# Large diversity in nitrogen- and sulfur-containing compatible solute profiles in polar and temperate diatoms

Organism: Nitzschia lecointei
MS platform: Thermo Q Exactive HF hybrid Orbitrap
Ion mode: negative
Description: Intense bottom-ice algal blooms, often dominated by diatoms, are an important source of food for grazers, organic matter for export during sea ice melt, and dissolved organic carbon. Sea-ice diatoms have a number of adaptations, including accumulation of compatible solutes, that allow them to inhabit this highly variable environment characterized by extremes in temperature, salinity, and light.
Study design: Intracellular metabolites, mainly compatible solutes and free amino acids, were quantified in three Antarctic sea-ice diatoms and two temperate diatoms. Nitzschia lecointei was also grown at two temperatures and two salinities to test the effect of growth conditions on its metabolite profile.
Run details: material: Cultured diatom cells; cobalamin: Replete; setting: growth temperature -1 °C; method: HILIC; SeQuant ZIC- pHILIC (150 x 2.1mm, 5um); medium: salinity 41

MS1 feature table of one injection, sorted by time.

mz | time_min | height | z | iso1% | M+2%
210.078 | 11.58 | 1.1e5 | - | - | -
352.045 | 11.61 | 1.8e5 | - | - | -
112.998 | 11.61 | 1.8e5 | - | - | -
344.006 | 11.61 | 1.5e5 | - | - | -
116.933 | 11.63 | 9.5e4 | - | - | -
160.051 | 11.63 | 8.7e4 | - | - | -
88.003 | 11.64 | 1.1e5 | - | - | -
157.015 | 11.66 | 5.9e5 | - | - | -
61.027 | 11.66 | 2.9e5 | - | - | -
227.444 | 11.66 | 2.5e5 | - | - | -
161.045 | 11.67 | 4.6e5 | - | - | -
60.947 | 11.69 | 4.0e5 | - | - | -
60.869 | 11.70 | 5.5e5 | - | - | -
174.040 | 11.70 | 5.0e5 | - | - | -
168.027 | 11.72 | 6.9e5 | - | - | -
68.013 | 11.72 | 4.9e5 | - | - | -
122.035 | 11.72 | 4.3e5 | - | - | -
86.024 | 11.72 | 3.5e5 | - | - | -
95.024 | 11.72 | 2.9e5 | - | - | -
191.019 | 11.72 | 2.9e5 | - | - | -
186.025 | 11.73 | 5.8e5 | - | - | -
343.995 | 11.73 | 5.5e5 | - | - | -
202.003 | 11.73 | 2.8e5 | - | - | -
331.046 | 11.73 | 1.9e5 | - | - | -
319.060 | 11.73 | 1.6e5 | - | - | -
165.078 | 11.73 | 9.9e4 | - | - | -
131.034 | 11.75 | 6.3e5 | - | - | -
315.082 | 11.75 | 6.2e5 | - | - | -
293.099 | 11.75 | 1.7e5 | - | - | -
163.039 | 11.75 | 1.4e5 | - | - | -
315.069 | 11.76 | 3.7e5 | - | - | -
147.042 | 11.76 | 2.2e5 | - | - | -
337.051 | 11.76 | 2.0e5 | - | - | -
171.011 | 11.76 | 1.5e5 | - | - | -
476.084 | 11.76 | 1.5e5 | - | - | -
313.053 | 11.78 | 3.3e5 | - | - | -
210.078 | 11.78 | 1.5e5 | - | - | -
188.057 | 11.78 | 1.1e5 | - | - | -
121.051 | 11.79 | 7.0e5 | - | - | -
163.062 | 11.79 | 6.3e5 | - | - | -
164.011 | 11.79 | 5.6e5 | 2 | 19 | -
61.115 | 11.79 | 5.3e5 | - | - | -
157.051 | 11.79 | 5.2e5 | - | - | -
134.035 | 11.79 | 5.2e5 | - | - | -
341.109 | 11.79 | 5.1e5 | - | - | -
136.051 | 11.79 | 5.0e5 | - | - | -
123.055 | 11.79 | 4.6e5 | - | - | -
82.029 | 11.79 | 4.3e5 | - | - | -
186.078 | 11.79 | 4.2e5 | - | - | -
150.066 | 11.79 | 4.1e5 | - | - | -
144.056 | 11.79 | 3.1e5 | - | - | -
187.062 | 11.79 | 2.7e5 | - | - | -
198.078 | 11.79 | 2.3e5 | - | - | -
172.062 | 11.79 | 2.2e5 | - | - | -
177.078 | 11.79 | 2.2e5 | - | - | -
160.051 | 11.79 | 2.1e5 | - | - | -
133.040 | 11.79 | 2.1e5 | - | - | -
173.046 | 11.79 | 1.9e5 | - | - | -
100.039 | 11.79 | 1.6e5 | - | - | -
61.017 | 11.81 | 4.9e5 | - | - | -
283.637 | 11.81 | 1.0e5 | - | - | -
188.023 | 11.81 | 8.5e4 | - | - | -
301.066 | 11.82 | 2.2e5 | - | - | -
433.160 | 11.82 | 1.8e5 | - | - | -
301.053 | 11.82 | 1.5e5 | - | - | -
80.916 | 11.82 | 1.0e5 | - | - | -
556.165 | 11.84 | 1.9e5 | - | - | -
116.933 | 11.85 | 1.4e5 | - | - | -
662.103 | 11.87 | 2.1e5 | - | - | -
404.105 | 11.87 | 1.6e5 | - | - | -
89.023 | 11.87 | 1.3e5 | - | - | -
115.075 | 11.87 | 1.1e5 | - | - | -
239.106 | 11.87 | 8.5e4 | - | - | -
130.040 | 11.90 | 7.0e5 | - | - | -
105.045 | 11.90 | 6.3e5 | - | - | -
171.067 | 11.90 | 6.3e5 | - | - | -
92.024 | 11.90 | 5.9e5 | - | - | -
159.067 | 11.90 | 4.8e5 | - | - | -
98.024 | 11.90 | 4.4e5 | - | - | -
133.051 | 11.90 | 4.3e5 | - | - | -
147.067 | 11.90 | 4.1e5 | - | - | -
162.066 | 11.90 | 3.4e5 | - | - | -
61.027 | 11.90 | 3.1e5 | - | - | -
189.078 | 11.90 | 2.8e5 | - | - | -
149.046 | 11.90 | 2.5e5 | - | - | -
99.019 | 11.90 | 2.4e5 | - | - | -
173.083 | 11.90 | 2.3e5 | - | - | -
61.036 | 11.90 | 2.2e5 | - | - | -
121.040 | 11.90 | 2.2e5 | - | - | -
202.073 | 11.90 | 2.2e5 | - | - | -
90.009 | 11.90 | 2.2e5 | - | - | -
116.024 | 11.90 | 2.1e5 | - | - | -
225.089 | 11.90 | 2.1e5 | - | - | -
89.013 | 11.90 | 2.1e5 | - | - | -
183.067 | 11.90 | 1.9e5 | - | - | -
113.035 | 11.90 | 1.7e5 | - | - | -
352.997 | 11.90 | 1.6e5 | - | - | -
191.056 | 11.90 | 1.4e5 | - | - | -
108.039 | 11.90 | 1.3e5 | - | - | -
474.147 | 11.91 | 5.5e5 | 1 | 19 | -
115.003 | 11.91 | 3.9e5 | - | - | -
114.019 | 11.91 | 2.5e5 | - | - | -
88.003 | 11.91 | 1.4e5 | - | - | -
101.060 | 11.93 | 1.1e5 | - | - | -
205.072 | 11.94 | 2.9e5 | - | - | -
419.144 | 11.94 | 2.6e5 | - | - | -
187.987 | 11.94 | 1.7e5 | - | - | -
192.988 | 11.94 | 1.1e5 | - | - | -
133.013 | 11.94 | 9.5e4 | - | - | -
172.010 | 11.96 | 3.5e5 | - | - | -
287.050 | 11.96 | 2.9e5 | - | - | -
227.447 | 11.97 | 2.3e5 | - | - | -
287.038 | 11.97 | 1.6e5 | - | - | -
143.107 | 11.97 | 1.2e5 | - | - | -
154.011 | 12.00 | 3.3e5 | - | - | -
207.051 | 12.00 | 1.8e5 | - | - | -
77.053 | 12.03 | 5.5e5 | - | - | -
125.035 | 12.03 | 1.9e5 | - | - | -
61.115 | 12.06 | 6.2e5 | - | - | -
60.869 | 12.06 | 5.7e5 | - | - | -
100.039 | 12.06 | 9.3e4 | - | - | -
61.010 | 12.08 | 1.6e5 | - | - | -
99.008 | 12.08 | 9.5e4 | - | - | -
73.028 | 12.09 | 4.2e5 | - | - | -
173.011 | 12.09 | 1.3e5 | - | - | -
120.037 | 12.09 | 1.3e5 | - | - | -
195.030 | 12.11 | 1.1e5 | - | - | -
170.009 | 12.11 | 9.8e4 | - | - | -
90.009 | 12.13 | 2.1e5 | - | - | -
108.019 | 12.13 | 1.9e5 | - | - | -
149.046 | 12.13 | 1.4e5 | - | - | -
202.073 | 12.13 | 1.3e5 | - | - | -
111.019 | 12.13 | 9.7e4 | - | - | -
440.110 | 12.16 | 2.9e5 | - | - | -
189.078 | 12.16 | 2.0e5 | - | - | -
647.204 | 12.16 | 1.7e5 | - | - | -
103.003 | 12.16 | 1.1e5 | - | - | -
174.088 | 12.16 | 9.1e4 | - | - | -
61.004 | 12.17 | 5.6e5 | - | - | -
105.045 | 12.17 | 4.6e5 | - | - | -
118.040 | 12.17 | 4.5e5 | - | - | -
213.074 | 12.17 | 2.1e5 | - | - | -
146.071 | 12.17 | 1.7e5 | - | - | -
160.051 | 12.17 | 1.5e5 | - | - | -
283.638 | 12.17 | 9.4e4 | - | - | -
185.003 | 12.17 | 8.7e4 | - | - | -
205.160 | 12.19 | 5.6e5 | - | - | -
100.003 | 12.19 | 9.5e4 | - | - | -
157.015 | 12.21 | 6.0e5 | - | - | -
171.012 | 12.21 | 1.7e5 | - | - | -
190.073 | 12.21 | 1.6e5 | - | - | -
255.034 | 12.21 | 1.5e5 | - | - | -
115.075 | 12.21 | 1.4e5 | - | - | -
173.083 | 12.21 | 1.3e5 | - | - | -
89.023 | 12.21 | 1.2e5 | - | - | -
135.055 | 12.21 | 1.2e5 | - | - | -
173.046 | 12.21 | 1.1e5 | - | - | -
134.071 | 12.21 | 9.3e4 | - | - | -
256.068 | 12.22 | 3.4e5 | - | - | -
233.052 | 12.22 | 3.3e5 | - | - | -
92.049 | 12.22 | 2.3e5 | - | - | -
181.014 | 12.22 | 1.8e5 | - | - | -
249.029 | 12.22 | 1.6e5 | - | - | -
137.035 | 12.22 | 1.5e5 | - | - | -
80.916 | 12.22 | 1.4e5 | - | - | -
60.967 | 12.24 | 5.7e5 | - | - | -
131.035 | 12.24 | 4.4e5 | - | - | -
229.048 | 12.24 | 3.8e5 | - | - | -
162.067 | 12.24 | 2.5e5 | - | - | -
389.080 | 12.24 | 2.3e5 | - | - | -
387.152 | 12.24 | 2.1e5 | - | - | -
139.039 | 12.24 | 1.7e5 | - | - | -
231.045 | 12.24 | 1.6e5 | - | - | -
131.082 | 12.24 | 1.4e5 | - | - | -
148.961 | 12.24 | 1.3e5 | - | - | -
215.054 | 12.24 | 1.1e5 | - | - | -
60.869 | 12.25 | 6.0e5 | - | - | -
61.017 | 12.25 | 3.7e5 | - | - | -
61.027 | 12.25 | 3.2e5 | - | - | -
297.046 | 12.25 | 1.6e5 | - | - | -
60.974 | 12.27 | 2.3e5 | - | - | -
61.010 | 12.27 | 1.6e5 | - | - | -
195.051 | 12.27 | 1.0e5 | - | - | -
60.979 | 12.29 | 2.7e5 | - | - | -
198.078 | 12.29 | 1.7e5 | - | - | -
237.125 | 12.30 | 1.6e5 | - | - | -
171.006 | 12.30 | 1.6e5 | - | - | -
138.019 | 12.30 | 9.4e4 | - | - | -
172.957 | 12.32 | 2.7e5 | - | - | -
65.013 | 12.33 | 6.7e5 | - | - | -
122.035 | 12.33 | 4.1e5 | - | - | -
107.024 | 12.33 | 3.9e5 | - | - | -
124.051 | 12.33 | 3.1e5 | - | - | -
110.035 | 12.33 | 3.0e5 | - | - | -
121.040 | 12.33 | 2.8e5 | - | - | -
144.056 | 12.33 | 2.0e5 | - | - | -
97.040 | 12.33 | 1.9e5 | - | - | -
84.008 | 12.33 | 1.8e5 | - | - | -
194.035 | 12.33 | 1.4e5 | - | - | -
210.078 | 12.33 | 1.1e5 | - | - | -
